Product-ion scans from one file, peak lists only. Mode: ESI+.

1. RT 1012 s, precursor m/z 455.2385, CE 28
325.1749:100 279.1696:72 85.0646:62 307.1644:47 113.0594:41 67.0541:40 297.1801:31 160.0423:14 455.2379:14 241.1539:14

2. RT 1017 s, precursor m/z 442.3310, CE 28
128.1066:100 164.1065:26 121.0644:16 442.3304:13

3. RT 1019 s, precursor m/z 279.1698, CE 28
279.1696:100 100.0754:26 149.0229:17 236.1639:14 235.1799:9 67.0541:8 137.0957:7 95.0853:6 109.1009:6 81.0697:5

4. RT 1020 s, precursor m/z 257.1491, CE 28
197.1279:100 225.1229:36 257.1491:26 179.1175:25 60.0442:22 136.1118:12 134.0962:10 198.1848:10 95.0853:7 207.1124:6

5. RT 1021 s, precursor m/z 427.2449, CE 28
279.1696:100 427.2439:21 363.2273:18 100.0754:17 197.1279:14 236.1639:14 215.1384:13 381.2014:12 235.1799:10 281.1852:10

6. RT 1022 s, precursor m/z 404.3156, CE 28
361.2727:100 404.3150:6 237.1478:5 137.1321:5 343.2623:3 225.1478:3 74.0962:3 95.0853:3 81.0697:2 173.1320:2

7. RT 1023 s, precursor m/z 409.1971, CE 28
363.2270:100 197.1279:54 345.2164:52 253.1539:31 227.1384:31 391.2220:24 149.0957:21 215.1384:21 131.0852:21 123.0801:11

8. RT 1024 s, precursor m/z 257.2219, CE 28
197.1280:100 225.1230:31 60.0443:28 179.1176:27 136.1119:14 239.1747:13 134.0962:11 95.0854:9 198.1849:8 109.1010:7

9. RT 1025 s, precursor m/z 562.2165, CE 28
191.0480:100 562.2163:82 320.0902:56 113.0706:53 227.1383:36 255.1332:34 415.1635:29 88.0213:25 179.0480:21 302.0797:12

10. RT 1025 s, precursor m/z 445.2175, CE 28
279.1701:100 297.1810:42 445.2183:33 100.0757:27 254.1753:20 236.1647:15 235.1807:10 137.0962:9 131.0340:6 253.1913:6

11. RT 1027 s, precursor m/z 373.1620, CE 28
197.1279:100 225.1228:67 327.1542:44 179.1174:35 373.1598:23 136.1117:15 134.0961:11 357.0655:9 73.0466:8 131.0336:8

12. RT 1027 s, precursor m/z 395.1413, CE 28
395.1417:100 305.1463:6 349.1362:5 349.1636:4 321.1688:3 227.1382:2 303.1584:2 197.1278:2 331.1531:2 253.1539:2

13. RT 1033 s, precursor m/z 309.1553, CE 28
197.1279:100 225.1227:58 309.1550:54 179.1174:32 133.0644:20 281.1601:15 136.1117:13 134.0961:9 95.0853:5 207.1123:5

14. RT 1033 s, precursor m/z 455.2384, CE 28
215.1384:100 309.1800:99 197.1279:71 409.2330:42 455.2384:40 74.0962:40 291.1695:38 281.1851:38 391.2223:33 225.1227:30

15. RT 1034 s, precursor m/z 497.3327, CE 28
497.3325:100 461.3115:20 443.3009:13 479.3220:8 265.1905:5 451.1946:4 227.1385:4 283.2011:2 312.1047:2 197.1280:2

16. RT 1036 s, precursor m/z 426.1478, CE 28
197.1279:100 215.1384:51 380.1419:24 209.1278:15 426.1472:13 179.1174:11 255.1332:7 126.0158:7 227.1383:5 237.1227:5

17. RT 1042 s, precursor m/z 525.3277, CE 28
525.3274:100 461.3115:23 489.3064:21 507.3170:12 443.3009:11 445.3166:7 497.3326:6 471.2958:4 265.1906:4 479.3220:3

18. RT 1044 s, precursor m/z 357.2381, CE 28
321.1800:100 311.1957:33 339.1906:32 295.2008:23 321.2163:21 265.1903:15 181.1330:13 137.0593:12 293.1851:9 283.2008:8

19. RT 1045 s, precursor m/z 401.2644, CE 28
279.1697:100 383.2535:64 297.1802:55 315.1908:41 254.1745:22 100.0755:16 236.1640:13 235.1800:9 137.0958:6 253.1905:6

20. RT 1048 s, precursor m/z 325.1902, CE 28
279.1697:100 307.1645:63 91.0539:39 207.1163:28 100.0755:27 297.1802:25 129.0695:22 236.1640:15 254.1745:13 109.1009:13

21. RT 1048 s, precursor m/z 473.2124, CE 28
279.1708:100 307.1659:63 100.0760:47 325.1766:43 131.0343:24 297.1818:23 236.1653:21 263.1763:21 437.1935:20 137.0966:15

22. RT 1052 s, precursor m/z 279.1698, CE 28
279.1696:100 149.0230:25 100.0754:23 236.1639:14 235.1799:8 87.0439:8 59.0490:7 67.0541:7 109.1009:7 137.0958:6

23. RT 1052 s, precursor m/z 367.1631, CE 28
350.1373:100 207.1123:72 225.1228:52 197.1280:23 99.0551:11 126.0217:11 322.1424:9 227.1384:9 179.1175:8 169.1331:8

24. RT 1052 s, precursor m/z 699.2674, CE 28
350.1371:100 207.1122:40 225.1227:30 197.1279:12 322.1422:6 126.0216:5 99.0550:5 181.1330:3 179.1175:3 169.1331:3

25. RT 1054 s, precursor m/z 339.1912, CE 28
321.1800:100 311.1957:23 295.2008:21 339.1904:18 181.1330:11 265.1903:11 293.1851:8 193.1330:8 283.2008:7 81.0697:6

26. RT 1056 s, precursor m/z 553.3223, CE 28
535.3118:100 517.3012:39 553.3223:38 489.3063:35 461.3114:33 507.3169:18 491.3219:18 443.3009:18 471.2958:16 499.2906:14

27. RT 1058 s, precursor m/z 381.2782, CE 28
381.2782:100 262.1584:96 91.0540:84 245.1318:71 321.1953:51 117.0696:49 303.1848:36 123.1165:28 74.0962:24 322.1793:24

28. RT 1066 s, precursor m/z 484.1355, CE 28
484.1350:100 197.1279:79 215.1385:39 253.1176:31 152.0314:21 198.0367:19 287.1053:16 438.1295:15 271.1281:14 179.1174:12

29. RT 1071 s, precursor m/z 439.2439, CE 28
379.2220:100 215.1384:65 197.1279:56 227.1383:36 361.2112:34 74.0962:34 310.1296:31

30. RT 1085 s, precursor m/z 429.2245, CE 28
279.1696:100 307.1645:86 325.1750:67 383.2169:60 87.0438:41 393.2012:31 411.2118:30 297.1801:29 100.0754:20 429.2225:20
